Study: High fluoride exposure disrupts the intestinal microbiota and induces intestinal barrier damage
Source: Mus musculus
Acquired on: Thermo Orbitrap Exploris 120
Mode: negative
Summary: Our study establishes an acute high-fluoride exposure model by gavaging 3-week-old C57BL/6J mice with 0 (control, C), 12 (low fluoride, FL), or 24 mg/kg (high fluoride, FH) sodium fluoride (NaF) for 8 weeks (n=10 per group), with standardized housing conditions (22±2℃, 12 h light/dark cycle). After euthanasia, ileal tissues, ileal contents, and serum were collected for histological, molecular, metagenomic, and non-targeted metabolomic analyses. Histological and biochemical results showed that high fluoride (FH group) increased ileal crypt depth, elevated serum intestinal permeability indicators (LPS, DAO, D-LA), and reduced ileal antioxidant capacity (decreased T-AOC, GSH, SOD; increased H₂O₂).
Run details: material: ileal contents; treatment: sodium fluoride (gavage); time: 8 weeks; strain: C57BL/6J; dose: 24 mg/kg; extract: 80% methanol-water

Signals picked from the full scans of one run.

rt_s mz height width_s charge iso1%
45 189.8576 1.0e6 4 - -
45 208.9846 6.8e5 5 - -
45 119.9467 6.2e5 5 - -
45 418.1195 5.4e5 6 - -
45 445.0723 5.0e5 7 - -
45 290.8733 3.7e5 2 - -
45 187.8606 1.6e6 3 - -
45 112.9854 1.4e6 4 - -
45 728.2087 6.8e5 6 1 30
45 185.9935 3.9e5 4 - -
45 191.9944 3.7e5 7 - -
46 769.1776 5.5e5 5 - -
46 617.1538 6.5e5 10 1 28
46 213.8888 6.2e5 7 - -
46 455.1004 3.7e5 10 - -
46 215.8858 3.6e5 5 - -
46 128.0350 3.0e6 5 1 7
46 242.0513 1.8e6 10 - -
46 110.9755 1.3e6 9 - -
47 329.0112 1.2e6 12 - -
47 166.0175 8.2e5 10 - -
47 148.9797 5.3e5 4 - -
47 594.1960 1.1e6 5 1 27
47 160.0611 6.4e5 5 - -
47 146.9827 1.5e6 4 - -
47 187.0416 5.8e5 4 - -
47 499.1271 3.8e5 5 - -
47 505.1761 3.6e5 4 - -
48 271.1028 2.7e6 5 1 12
48 755.2449 2.3e6 5 1 32
48 661.1792 5.8e5 4 1 36
48 247.0304 4.2e5 4 - -
48 236.0206 1.1e6 5 - -
48 343.1236 9.9e5 5 - -
48 310.1137 7.8e5 4 - -
48 231.9670 6.8e5 4 - -
48 283.1030 4.0e5 4 - -
48 293.0417 3.6e5 8 - -
48 445.1552 1.6e6 5 1 19
48 157.0114 1.6e6 6 - -
49 563.1819 3.9e5 14 - -
49 178.9200 5.8e5 8 - -
49 232.9750 3.6e5 4 - -
49 399.0453 1.5e6 9 - -
49 503.1605 1.1e6 14 - -
49 402.1325 4.8e5 11 - -
50 231.9408 5.0e5 9 - -
50 287.9847 1.4e6 8 1 14
50 779.2057 4.0e5 8 - -
51 306.9983 6.2e5 9 - -
52 197.8075 1.3e6 5 - -
52 155.0095 7.8e5 7 - -
53 274.0021 4.2e5 7 - -
53 241.0019 4.7e5 6 - -
54 75.0086 1.8e6 2 - -
54 540.0530 7.6e5 5 - -
54 235.9256 7.7e5 6 - -
54 224.0230 7.7e5 3 - -
55 445.1189 5.0e5 3 1 19
55 254.9811 2.4e6 4 - -
55 681.2083 4.1e5 6 - -
55 146.9383 3.9e5 5 - -
55 75.0086 1.8e6 1 - -
55 190.9280 8.6e5 6 - -
55 126.9526 7.8e5 4 - -
56 607.1715 1.1e6 3 1 26
56 203.0669 2.0e6 2 1 6
56 262.0015 8.1e5 2 - -
56 233.0774 6.8e5 2 - -
56 281.9854 7.6e5 2 - -
56 519.1559 6.6e5 2 1 22
56 195.0291 5.7e5 1 - -
56 150.0418 4.0e5 1 - -
57 605.1918 1.2e6 2 1 30
57 236.0772 1.1e6 2 - -
57 262.0246 6.9e5 1 - -
57 755.2449 3.2e6 2 1 35
57 116.0351 2.2e6 2 - -
57 337.0773 1.7e6 2 - -
57 301.9970 1.5e6 2 - -
57 591.1769 1.3e6 2 1 36
57 400.0477 1.1e6 1 - -
57 665.2134 1.1e6 2 - -
57 271.0314 9.3e5 1 - -
57 619.1717 8.9e5 2 - -
57 671.1884 7.7e5 1 - -
57 163.0608 7.5e5 2 - -
57 383.1184 6.6e5 2 - -
57 332.1093 6.5e5 2 - -
57 855.2609 5.9e5 2 - -
57 259.0566 5.6e5 2 - -
57 248.0229 4.0e5 3 - -
57 257.0522 3.9e5 1 - -
57 753.2283 3.8e5 2 - -
57 464.0502 3.8e5 2 - -
57 228.0986 3.6e5 2 - -
57 249.0069 3.0e6 2 - -
57 174.0404 2.7e6 2 - -
57 419.1049 2.6e6 1 1 16
57 873.2711 2.4e6 2 1 37
